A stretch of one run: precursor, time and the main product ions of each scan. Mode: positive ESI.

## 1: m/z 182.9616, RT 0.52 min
m=90.948;h=6 m=97.969;h=5 m=101.009;h=10 m=113.964;h=100 m=119.019;h=21 m=124.025;h=17 m=128.020;h=5 m=131.974;h=17 m=136.996;h=5 m=141.959;h=22 m=142.035;h=97 m=159.969;h=10 m=160.045;h=25

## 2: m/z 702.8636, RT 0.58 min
m=90.977;h=40 m=158.964;h=48 m=226.952;h=100 m=362.926;h=17 m=430.913;h=5

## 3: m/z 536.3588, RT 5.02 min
m=104.107;h=100 m=132.102;h=20 m=536.358;h=70

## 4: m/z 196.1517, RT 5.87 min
m=75.027;h=5 m=81.070;h=20 m=85.946;h=5 m=87.063;h=6 m=89.042;h=10 m=91.058;h=100 m=93.037;h=9 m=105.073;h=15 m=107.053;h=19 m=113.964;h=29 m=114.074;h=7 m=125.964;h=6 m=126.972;h=8 m=131.951;h=8 m=131.974;h=5 m=145.104;h=7 m=149.962;h=7 m=172.978;h=7 m=173.136;h=58 m=196.152;h=9

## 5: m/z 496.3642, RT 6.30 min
m=86.097;h=4 m=104.107;h=56 m=125.000;h=4 m=184.074;h=8 m=393.297;h=14 m=409.293;h=100 m=496.363;h=50

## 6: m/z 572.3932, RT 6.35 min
m=469.327;h=25 m=485.324;h=100 m=572.392;h=49

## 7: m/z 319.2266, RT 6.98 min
m=79.055;h=23 m=81.071;h=22 m=87.045;h=100 m=91.055;h=50 m=93.071;h=29 m=95.086;h=16 m=97.065;h=40 m=105.070;h=45 m=107.050;h=9 m=107.086;h=15 m=109.102;h=11 m=111.081;h=19 m=113.060;h=17 m=115.039;h=40 m=117.070;h=19 m=119.086;h=54 m=121.101;h=13 m=123.081;h=16 m=125.060;h=16 m=129.070;h=11 m=131.086;h=13 m=133.101;h=25 m=135.117;h=12 m=139.076;h=12 m=143.086;h=10 m=147.117;h=11 m=149.096;h=36 m=151.076;h=16 m=161.096;h=9 m=171.117;h=8 m=175.112;h=9 m=177.091;h=27 m=189.164;h=97 m=205.196;h=9 m=301.216;h=23 m=319.225;h=56

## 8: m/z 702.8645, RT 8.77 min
m=90.977;h=37 m=158.964;h=45 m=226.952;h=100 m=294.941;h=5 m=362.926;h=16 m=430.914;h=4

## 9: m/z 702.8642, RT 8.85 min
m=90.977;h=37 m=158.964;h=51 m=226.952;h=100 m=294.939;h=4 m=362.925;h=14

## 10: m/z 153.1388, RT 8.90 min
m=79.997;h=2 m=88.005;h=1 m=89.003;h=16 m=98.008;h=4 m=100.014;h=1 m=101.011;h=2 m=112.018;h=3 m=117.960;h=6 m=135.970;h=3 m=140.976;h=2 m=153.139;h=100

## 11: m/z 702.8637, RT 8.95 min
m=90.977;h=42 m=158.964;h=48 m=226.952;h=100 m=294.940;h=5 m=362.927;h=18 m=430.914;h=5

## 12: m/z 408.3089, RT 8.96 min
m=81.019;h=90 m=94.027;h=38 m=108.042;h=9 m=122.058;h=6 m=136.073;h=13 m=150.089;h=14 m=164.105;h=20 m=178.121;h=20 m=192.136;h=15 m=206.152;h=18 m=221.175;h=31 m=236.163;h=7 m=248.164;h=11 m=250.178;h=100 m=266.173;h=26 m=362.301;h=4 m=406.292;h=4

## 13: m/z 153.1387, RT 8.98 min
m=79.997;h=2 m=88.005;h=1 m=89.003;h=13 m=98.008;h=3 m=100.014;h=1 m=101.012;h=3 m=111.092;h=1 m=112.018;h=3 m=117.960;h=5 m=135.970;h=3 m=140.975;h=1 m=153.139;h=100

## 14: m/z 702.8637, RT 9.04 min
m=90.977;h=35 m=158.964;h=51 m=226.952;h=100 m=294.940;h=5 m=362.926;h=18 m=430.914;h=5

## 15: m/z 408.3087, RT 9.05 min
m=81.019;h=81 m=94.027;h=29 m=108.043;h=5 m=121.928;h=5 m=136.074;h=6 m=150.089;h=16 m=164.105;h=19 m=178.120;h=13 m=178.161;h=5 m=192.136;h=12 m=206.151;h=9 m=221.175;h=17 m=236.161;h=7 m=248.162;h=8 m=250.178;h=100 m=266.173;h=23 m=322.213;h=5 m=325.769;h=6

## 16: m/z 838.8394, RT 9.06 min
m=90.977;h=29 m=158.964;h=46 m=226.952;h=100 m=294.939;h=5 m=362.926;h=27 m=430.915;h=17

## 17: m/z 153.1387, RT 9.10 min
m=79.997;h=1 m=88.005;h=1 m=89.003;h=14 m=98.008;h=4 m=100.014;h=1 m=101.012;h=2 m=112.018;h=3 m=117.960;h=5 m=118.968;h=1 m=135.970;h=3 m=140.976;h=1 m=153.139;h=100

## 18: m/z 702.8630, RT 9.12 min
m=90.977;h=35 m=158.964;h=52 m=226.952;h=100 m=294.939;h=4 m=362.927;h=18 m=430.913;h=4

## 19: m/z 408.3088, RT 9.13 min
m=81.019;h=91 m=94.027;h=45 m=95.035;h=5 m=108.043;h=11 m=122.058;h=8 m=136.074;h=10 m=150.089;h=19 m=164.105;h=22 m=178.120;h=20 m=192.136;h=17 m=206.152;h=13 m=220.168;h=9 m=221.175;h=28 m=236.163;h=9 m=248.163;h=8 m=250.178;h=100 m=266.173;h=17

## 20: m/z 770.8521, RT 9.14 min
m=90.977;h=34 m=158.964;h=45 m=226.952;h=100 m=362.927;h=15 m=430.914;h=6

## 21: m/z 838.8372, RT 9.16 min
m=90.977;h=32 m=158.964;h=44 m=226.951;h=100 m=362.927;h=27 m=430.914;h=19

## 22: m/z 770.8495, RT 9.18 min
m=90.977;h=36 m=158.964;h=46 m=226.952;h=100 m=362.926;h=20 m=430.914;h=11

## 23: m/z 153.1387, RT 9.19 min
m=79.997;h=1 m=89.003;h=11 m=96.081;h=1 m=98.008;h=3 m=100.014;h=1 m=101.012;h=2 m=112.019;h=3 m=117.960;h=4 m=135.970;h=2 m=140.975;h=1 m=153.139;h=100

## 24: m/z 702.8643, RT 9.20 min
m=90.977;h=40 m=158.964;h=48 m=226.952;h=100 m=362.927;h=18

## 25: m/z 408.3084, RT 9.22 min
m=81.019;h=99 m=90.108;h=5 m=94.027;h=43 m=108.042;h=10 m=122.058;h=12 m=136.073;h=14 m=150.090;h=14 m=164.105;h=23 m=178.120;h=20 m=192.136;h=14 m=206.116;h=7 m=206.152;h=16 m=220.139;h=4 m=220.167;h=5 m=221.175;h=28 m=236.162;h=8 m=237.248;h=4 m=248.162;h=7 m=250.178;h=100 m=266.174;h=25

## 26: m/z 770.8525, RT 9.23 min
m=90.977;h=34 m=158.964;h=46 m=226.952;h=100 m=362.927;h=17 m=430.915;h=8

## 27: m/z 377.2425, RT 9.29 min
m=90.977;h=15 m=116.133;h=5 m=180.147;h=6 m=195.971;h=17 m=263.959;h=8 m=377.242;h=100

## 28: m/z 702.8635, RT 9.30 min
m=90.977;h=37 m=158.964;h=51 m=226.952;h=100 m=294.938;h=5 m=362.926;h=21 m=430.913;h=4

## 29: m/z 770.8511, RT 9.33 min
m=90.977;h=32 m=158.964;h=46 m=226.952;h=100 m=362.926;h=20 m=430.915;h=10

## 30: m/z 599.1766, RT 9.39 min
m=90.977;h=33 m=158.964;h=13 m=226.953;h=6 m=327.227;h=100 m=395.215;h=13 m=463.202;h=10

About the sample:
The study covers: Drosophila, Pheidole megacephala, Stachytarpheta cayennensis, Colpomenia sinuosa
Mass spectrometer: Q Exactive
Material: insect
Latitude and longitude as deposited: 21.64 N, 158.07 W
Extract: methanol-water (4:1)
Method: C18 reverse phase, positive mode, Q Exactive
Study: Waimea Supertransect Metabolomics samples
